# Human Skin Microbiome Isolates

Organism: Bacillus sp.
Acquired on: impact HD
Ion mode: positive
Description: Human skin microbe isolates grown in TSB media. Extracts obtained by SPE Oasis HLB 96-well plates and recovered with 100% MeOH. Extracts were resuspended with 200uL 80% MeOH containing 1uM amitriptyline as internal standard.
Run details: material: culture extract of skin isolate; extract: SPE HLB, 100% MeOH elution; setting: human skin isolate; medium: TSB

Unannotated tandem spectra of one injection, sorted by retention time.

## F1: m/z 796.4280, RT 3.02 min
70.0316 10
86.0651 9
101.0419 9
127.0609 8
129.0767 7
136.0512 11
155.0594 12
169.1118 9
171.0552 11
183.1294 49
189.0683 8
197.1098 8
211.1267 38
226.1388 7
229.1381 8
242.1351 12
244.1133 9
247.0934 8
249.1450 15
254.1343 10
263.1255 10
277.1414 14
292.1172 45
293.1020 41
310.1284 49
311.1317 9
326.1952 8
339.1930 62
340.1934 10
374.1994 10
423.2179 7
520.2734 100
521.2770 33
737.4028 11
794.4414 10
796.4287 9

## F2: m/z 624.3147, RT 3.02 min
110.0436 9
263.1249 6
362.1733 8
477.9849 5
540.0030 12
558.0144 4
622.0289 100
624.3135 4

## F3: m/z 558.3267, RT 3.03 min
70.0316 10
126.0289 5
171.1280 8
195.0936 5
199.1251 4
263.1252 100
264.1283 19
360.1830 88
361.1863 25

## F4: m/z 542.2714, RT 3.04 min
70.0316 26
84.0494 14
86.0291 6
86.0657 6
120.0540 15
129.0767 18
136.0511 19
143.0573 5
155.0587 8
166.0645 11
169.1122 33
171.0552 12
181.0765 10
183.1291 9
197.1097 18
200.1214 6
206.0997 15
208.0791 5
209.0742 8
215.1216 9
217.1161 15
226.1383 17
233.1134 6
240.1185 7
244.1503 8
245.1126 9
261.1087 6
263.1250 100
264.1282 18
302.1594 27
303.1608 5
326.1602 12
337.2129 6
341.1718 10
405.1734 9
519.2565 8

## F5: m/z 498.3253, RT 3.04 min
70.0312 9
86.0653 7
127.0608 45
155.0588 100
156.0617 9
183.1290 12
211.1264 5
231.1541 4
240.1553 18
268.1517 24
269.1544 5
339.2292 7

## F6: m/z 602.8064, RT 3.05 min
70.0317 30
86.0648 15
104.0244 28
115.0596 11
116.0435 85
120.0544 33
129.0768 20
136.0509 38
155.0585 13
159.0903 18
169.1120 26
171.0555 15
181.0777 12
183.1294 15
187.0882 13
197.1095 20
201.0872 19
211.1267 15
217.1168 47
226.1386 51
227.0860 100
228.0890 14
229.0854 18
229.1373 12
244.1503 11
245.1116 38
263.1251 20
326.1615 22
326.1969 11
337.2141 11
376.1614 40
377.1649 12
389.2123 20
441.2315 14
489.2660 17
602.8074 11

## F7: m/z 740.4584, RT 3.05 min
70.0316 11
86.0657 8
120.0544 7
129.0771 6
155.0588 9
169.1123 18
171.0556 9
171.0921 12
181.0770 5
183.1289 18
197.1098 35
198.1116 5
199.0892 34
211.1263 22
215.1212 9
226.1022 5
229.1387 5
233.1334 19
244.1141 7
268.1525 8
292.1905 8
294.1693 16
310.2017 17
312.1807 44
313.1833 9
330.1924 77
331.1956 16
367.2277 7
383.2570 11
393.2422 14
411.2539 68
412.2564 17
431.2440 33
432.2470 8
641.3864 11
740.4574 100

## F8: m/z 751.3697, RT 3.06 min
70.0316 11
120.0545 7
136.0511 20
166.0646 29
169.1122 28
181.0769 8
197.1097 32
209.0742 17
229.1019 5
233.1124 35
234.1160 6
261.1095 57
262.1124 10
263.1251 83
264.1282 15
293.1007 4
326.1609 61
327.1640 11
342.1720 12
360.1834 30
361.1867 7
374.1628 11
392.1743 13
461.2350 20
462.2372 6
489.2310 100
490.2340 30
491.2366 6
588.3016 10
589.3041 4
751.3687 80

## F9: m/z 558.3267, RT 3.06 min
70.0315 10
126.0291 6
171.1280 9
183.1294 5
195.0942 6
199.1255 5
229.1388 7
263.1251 100
264.1282 19
327.1989 4
360.1829 89
361.1866 25

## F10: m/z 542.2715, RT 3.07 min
70.0314 30
84.0499 13
86.0651 10
120.0543 18
129.0766 22
136.0513 18
155.0587 10
166.0649 9
169.1122 39
170.1158 6
171.0555 10
181.0766 9
183.1290 13
187.0882 6
195.0938 6
197.1091 19
206.0987 8
208.0786 15
209.0758 9
211.1266 11
215.1222 14
217.1169 14
226.1383 17
229.1371 7
240.1180 6
244.1516 9
245.1135 12
261.1111 6
263.1249 100
264.1281 15
302.1584 9
326.1617 13
337.2131 7
341.1716 10
405.1739 11
519.2563 7

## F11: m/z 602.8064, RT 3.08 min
70.0315 22
86.0652 20
116.0435 17
120.0546 21
129.0766 14
136.0510 30
155.0587 17
159.0891 11
169.1122 15
171.0554 13
183.1295 55
197.1105 11
201.0887 11
211.1265 70
212.1293 10
217.1167 19
226.1017 13
226.1391 10
227.0862 17
229.0845 15
229.1388 13
242.1352 16
243.1191 10
244.1142 11
245.1131 14
260.1454 11
263.1248 22
279.1209 100
280.1242 23
302.1599 13
324.2177 17
326.1982 10
339.1930 15
342.1754 17
392.2113 16
489.2662 10

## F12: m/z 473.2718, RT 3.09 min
70.0315 31
98.0305 13
120.0543 59
121.0574 7
126.0291 17
167.0965 9
183.1288 4
195.0938 12
217.1163 100
218.1196 18
229.1382 18
245.1132 47
246.1161 10
263.1253 19
279.1574 50
280.1611 11
342.1715 7
360.1836 17
361.1860 4
376.2150 44
377.2184 13
473.2712 48

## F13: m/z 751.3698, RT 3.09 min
70.0315 14
120.0543 11
136.0513 21
155.0587 5
166.0646 30
169.1123 28
171.0555 12
181.0775 10
197.1100 33
209.0744 18
227.0860 6
233.1124 39
234.1153 6
244.1145 6
261.1092 57
262.1132 9
263.1250 94
264.1285 15
293.1014 6
302.1590 18
326.1616 59
327.1642 12
342.1718 13
360.1836 33
361.1868 8
374.1628 11
392.1749 12
461.2354 20
462.2393 6
474.1964 5
489.2307 100
490.2341 30
491.2394 6
588.3017 12
748.3905 7
751.3688 73

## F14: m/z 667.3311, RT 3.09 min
70.0317 37
86.0654 21
116.0437 93
120.0545 26
129.0764 26
167.0596 29
169.1120 40
171.0553 29
183.1293 26
185.0725 41
197.1096 38
211.1266 37
217.1157 86
226.1026 43
226.1389 55
227.0864 100
228.0889 18
229.1385 19
233.0797 62
244.1143 26
245.1130 59
254.1360 59
261.0766 27
263.1249 25
302.1595 72
326.1606 28
339.2294 57
343.1881 24
367.2261 62
373.1783 19
389.2118 22
441.2301 20
479.7501 17
520.2739 18
537.2838 29
633.3401 19

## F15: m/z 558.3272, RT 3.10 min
70.0316 14
86.0653 6
110.0435 8
120.0542 8
126.0288 4
129.0766 6
136.0513 6
166.0639 4
169.1117 5
171.0548 6
171.1279 7
183.1291 7
195.0944 6
199.1244 5
206.0995 33
217.1169 4
229.1381 17
230.1424 4
263.1250 100
264.1288 16
327.1997 4
360.1833 78
361.1862 18

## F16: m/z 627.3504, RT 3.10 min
70.0315 33
86.0655 22
116.0438 17
120.0548 43
127.0606 27
129.0764 17
136.0515 15
155.0588 100
171.0554 16
183.1293 82
197.1105 12
211.1267 41
217.1165 52
226.1023 16
229.1382 56
240.1555 31
245.1132 33
252.1201 32
263.1248 21
268.1521 32
286.1635 16
302.1395 24
326.1964 21
337.2137 87
338.2161 21
365.2097 72
366.2117 18
383.2212 41
399.1974 15
480.2773 25
484.2880 71
485.2907 27
512.2845 55
513.2863 22
624.0333 23
627.3505 88

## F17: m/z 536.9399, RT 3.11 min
70.0315 22
84.0493 16
120.0541 15
129.0767 25
136.0511 15
166.0645 11
169.1122 27
181.0770 7
181.1134 5
195.0938 4
197.1096 13
209.0741 6
215.1037 4
217.1163 14
226.1386 23
240.1188 12
245.1135 10
258.1307 6
261.1090 5
263.1251 100
264.1283 18
326.1604 11
371.1674 8
389.1783 17
486.2358 4
502.2588 4
511.2593 6

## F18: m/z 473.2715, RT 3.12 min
70.0317 47
84.0493 4
86.0657 10
98.0305 14
110.0441 7
115.0601 4
120.0544 67
121.0580 8
126.0291 16
129.0765 7
132.0770 5
136.0503 5
167.0957 8
169.1122 8
183.1291 37
184.1328 4
195.0947 11
197.1081 6
211.1257 14
217.1163 100
218.1196 19
229.1380 28
245.1126 46
246.1160 10
263.1249 81
264.1281 19
279.1571 48
280.1603 12
342.1735 6
360.1830 14
376.2151 42
377.2183 14
473.2708 42

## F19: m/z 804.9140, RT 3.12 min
70.0317 6
84.0490 6
120.0541 5
129.0770 13
166.0646 12
169.1126 7
197.1095 5
209.0752 6
226.1381 9
240.1193 8
245.1136 4
258.1304 5
263.1252 100
264.1284 18
300.1074 6
326.1607 7
371.1665 6
374.1637 5
389.1785 18
392.1750 6
588.3027 8
633.3116 9
635.3043 28
636.3074 10
673.8455 6
674.3465 6
714.3849 6
804.9135 65

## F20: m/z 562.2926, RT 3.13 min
70.0317 12
120.0542 19
129.0767 8
136.0506 4
166.0646 11
169.1124 7
181.0775 5
197.1096 7
206.0995 14
209.0739 6
217.1165 10
226.1386 15
229.1383 10
245.1128 6
263.1251 100
264.1284 19
326.1610 10
373.2152 10
389.2106 6
489.2310 4
536.2847 18
537.2880 7

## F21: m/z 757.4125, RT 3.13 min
70.0317 11
86.0286 6
86.0649 9
120.0544 11
129.0770 7
143.0945 6
155.0590 8
171.0553 19
171.0920 6
183.1294 9
187.0526 7
199.0889 13
217.1159 24
227.0863 33
229.1021 10
229.1390 9
244.1133 9
245.1121 16
255.1193 7
263.1250 13
268.1528 14
286.1273 7
302.1593 70
303.1626 12
326.1602 9
343.1515 10
344.1728 100
345.1757 20
357.1686 7
428.2446 11
438.2288 7
456.2413 9
491.2456 7
588.3013 29
589.3055 9
757.4073 12

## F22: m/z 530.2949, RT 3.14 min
70.0316 11
120.0543 8
127.0610 35
155.0588 50
156.0618 4
183.1295 5
217.1160 4
229.1382 100
230.1414 16
284.1257 8
302.1385 5

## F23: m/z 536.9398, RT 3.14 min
70.0315 25
84.0495 18
120.0540 17
129.0768 30
136.0512 15
166.0648 12
169.1123 31
181.0766 8
181.1132 7
183.1293 14
195.0946 5
197.1095 17
209.0740 7
211.1264 26
215.1208 15
217.1160 14
226.1386 25
229.1381 34
230.1401 6
233.1128 5
240.1189 13
241.1046 4
245.1134 12
258.1303 6
261.1095 6
263.1251 100
264.1284 20
310.2016 7
326.1609 12
371.1675 9
376.1620 4
389.1789 17
486.2348 4
489.2295 4
502.2577 4
511.2616 5

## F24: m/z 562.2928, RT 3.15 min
70.0315 14
120.0541 24
129.0770 9
136.0513 5
166.0644 11
169.1121 8
171.0554 8
181.0770 7
197.1098 7
206.0994 15
209.0742 7
217.1162 11
226.1384 17
229.1387 11
245.1131 7
263.1248 100
264.1284 20
279.1582 5
318.1339 6
326.1604 11
373.2150 9
389.2114 6
431.2230 4
449.2344 9
536.2845 16
537.2866 7

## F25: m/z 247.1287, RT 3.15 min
72.0471 6
85.0094 5
91.0243 6
103.0257 11
105.0413 8
113.0070 20
117.0419 7
120.0541 100
121.0579 7
129.0443 4
156.0653 6
174.1070 64
175.1103 5

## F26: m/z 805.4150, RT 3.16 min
70.0316 7
84.0491 8
86.0651 7
120.0539 11
129.0766 12
155.0589 6
166.0645 13
169.1129 8
171.0562 11
197.1094 8
209.0749 7
226.1385 10
229.1389 9
240.1195 10
244.1156 7
245.1114 7
263.1251 100
264.1277 17
300.1074 24
326.1605 8
389.1787 19
447.1819 14
504.2074 6
588.3007 7
589.2996 6
592.2961 14
617.2944 7
633.3109 8
635.3048 90
636.3071 34
637.3087 8
673.8444 8
674.3436 6
714.3811 6
803.4406 10
805.4135 77

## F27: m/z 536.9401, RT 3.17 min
70.0317 30
84.0495 15
86.0655 9
120.0543 16
129.0768 22
136.0510 16
166.0647 9
169.1122 33
181.0770 7
181.1135 5
183.1293 46
184.1325 6
197.1096 20
209.0743 6
211.1267 89
212.1286 10
215.1217 100
216.1252 11
217.1165 14
226.1391 20
229.1384 74
230.1408 9
240.1188 10
245.1137 10
258.1307 5
261.1090 4
263.1252 89
264.1284 17
310.2008 13
324.2173 15
326.1611 10
328.2125 12
371.1668 6
389.1783 15
425.2702 7
511.2600 6

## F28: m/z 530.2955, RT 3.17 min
70.0317 19
86.0660 8
120.0540 22
127.0609 36
129.0768 11
136.0507 7
143.0936 4
155.0588 57
156.0607 7
169.0769 4
183.1294 11
217.1166 11
229.1388 100
230.1421 14
244.1498 5
284.1245 9
302.1388 6
337.2128 5

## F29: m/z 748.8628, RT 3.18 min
70.0313 7
120.0543 4
166.0647 10
167.0610 5
185.0727 6
196.0414 21
209.0750 5
213.0692 7
217.1163 14
226.1389 12
245.1132 6
259.0605 11
263.1251 100
264.1281 18
277.0722 22
326.1612 6
374.1629 5
389.2110 5
392.1738 5
425.1861 5
521.2043 4
588.3008 4
633.3417 6
714.3853 11
715.3884 4

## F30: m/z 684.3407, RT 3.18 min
70.0313 14
86.0656 9
120.0538 12
127.0605 5
129.0768 7
136.0508 9
155.0587 11
166.0648 12
169.1119 7
171.0553 5
181.0780 11
183.1293 12
189.0664 6
197.1101 9
209.0741 6
211.1263 17
217.1166 7
226.1389 10
229.1375 12
244.1141 8
245.0806 8
245.1124 7
250.1271 5
263.1250 100
264.1291 18
302.1585 5
326.1608 8
326.1966 7
328.1574 7
358.1895 9
392.1581 13
425.1859 26
426.1821 7
681.4193 10
682.4142 5
684.3403 9

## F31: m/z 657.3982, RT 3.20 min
171.1280 8
197.1096 5
199.1255 15
263.1252 49
264.1284 8
360.1830 100
361.1862 23

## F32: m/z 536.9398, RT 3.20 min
70.0315 29
84.0496 19
86.0656 10
102.0268 5
120.0545 20
129.0767 29
136.0510 16
166.0639 12
169.1120 36
181.0774 8
181.1134 6
183.1290 23
197.1092 23
209.0746 7
211.1267 41
213.1059 5
215.1215 44
217.1165 17
226.1388 25
229.1380 23
240.1180 13
245.1127 11
258.1309 7
261.1114 6
263.1250 100
264.1281 18
310.2003 11
324.2170 7
326.1598 12
328.2109 6
371.1660 8
371.1971 5
376.1632 5
389.1772 16
489.2286 5
511.2599 4

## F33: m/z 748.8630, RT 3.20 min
70.0317 10
120.0541 9
129.0770 5
136.0506 6
155.0590 5
166.0656 11
167.0604 5
169.1127 5
171.0546 5
183.1298 6
185.0722 7
196.0415 19
209.0766 6
211.1268 5
213.0695 6
217.1162 17
226.1388 12
229.1371 5
244.1149 7
245.1125 8
250.1291 11
259.0607 11
263.1248 100
264.1290 21
277.0726 23
326.1612 6
326.1981 5
341.1750 6
392.1751 5
407.1740 7
425.1863 67
426.1886 14
633.3408 7
714.3872 9
746.3994 5
746.4412 6

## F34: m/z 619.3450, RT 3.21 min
70.0314 8
86.0292 11
86.0656 13
120.0543 50
129.0768 7
143.0571 19
143.0944 12
171.0553 100
172.0576 8
177.0818 12
188.0829 7
189.0675 19
205.0784 10
229.1379 24
233.1479 17
261.1461 16
263.1255 8
279.1578 28
284.1476 7
290.1383 16
318.1337 62
318.1697 27
319.1371 11
326.1977 32
336.1813 7
393.9636 11
403.2244 11
413.9723 9
431.2225 9
449.2337 66
450.2374 24
455.9824 14
475.9880 14
477.9842 22
540.0037 56
558.0146 19

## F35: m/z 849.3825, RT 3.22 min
232.1170 6
250.1292 25
407.1751 14
408.1649 5
425.1862 100
426.1893 23
427.1917 4

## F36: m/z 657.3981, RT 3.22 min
171.1282 8
197.1095 5
199.1253 17
263.1254 54
264.1286 8
360.1832 100
361.1863 25
459.2559 4

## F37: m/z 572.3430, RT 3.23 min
70.0315 13
98.0309 5
120.0542 13
126.0292 10
169.1121 40
170.1152 5
195.0936 7
197.1096 32
198.1129 5
217.1164 30
218.1195 5
245.1132 25
246.1166 5
263.1248 6
279.1579 20
280.1611 4
294.1693 4
342.1719 7
360.1835 10
376.2151 37
377.2176 10
473.2714 100
474.2745 37
475.2780 6
572.3416 8

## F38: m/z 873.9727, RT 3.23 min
183.1293 6
250.1297 11
263.1238 4
266.1006 9
289.1498 4
351.1937 37
352.1964 7
379.1901 27
380.1922 5
407.1745 10
425.1862 100
426.1891 24
427.1896 4
450.2680 11
478.2625 26
479.2667 8
591.3492 5
644.3844 4
873.9725 61

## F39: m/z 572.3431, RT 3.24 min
70.0316 14
98.0307 6
120.0543 14
126.0291 11
169.1122 41
170.1156 5
195.0938 8
197.1096 32
198.1129 4
217.1163 30
218.1195 5
245.1132 25
246.1167 5
263.1253 5
279.1576 21
280.1605 5
294.1693 4
342.1720 8
360.1833 11
376.2153 37
377.2187 11
473.2717 100
474.2746 37
475.2774 5
572.3428 7

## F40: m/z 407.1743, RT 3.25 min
122.9813 12
131.0245 7
133.0396 11
140.0100 10
145.0412 6
147.0206 10
149.0363 18
158.0222 18
159.0217 55
160.0257 10
173.0388 9
173.0752 5
175.0180 22
175.0508 7
176.0495 12
177.0341 27
187.0918 7
190.0668 7
197.0775 16
208.0786 6
213.0732 10
215.0892 100
216.0926 18
231.0858 5
232.1170 93
233.1015 70
234.1046 12
250.1292 50
251.1310 10
274.0572 23
275.0613 5
330.1229 5
372.1360 8
390.1471 29
391.1509 8
407.1741 22
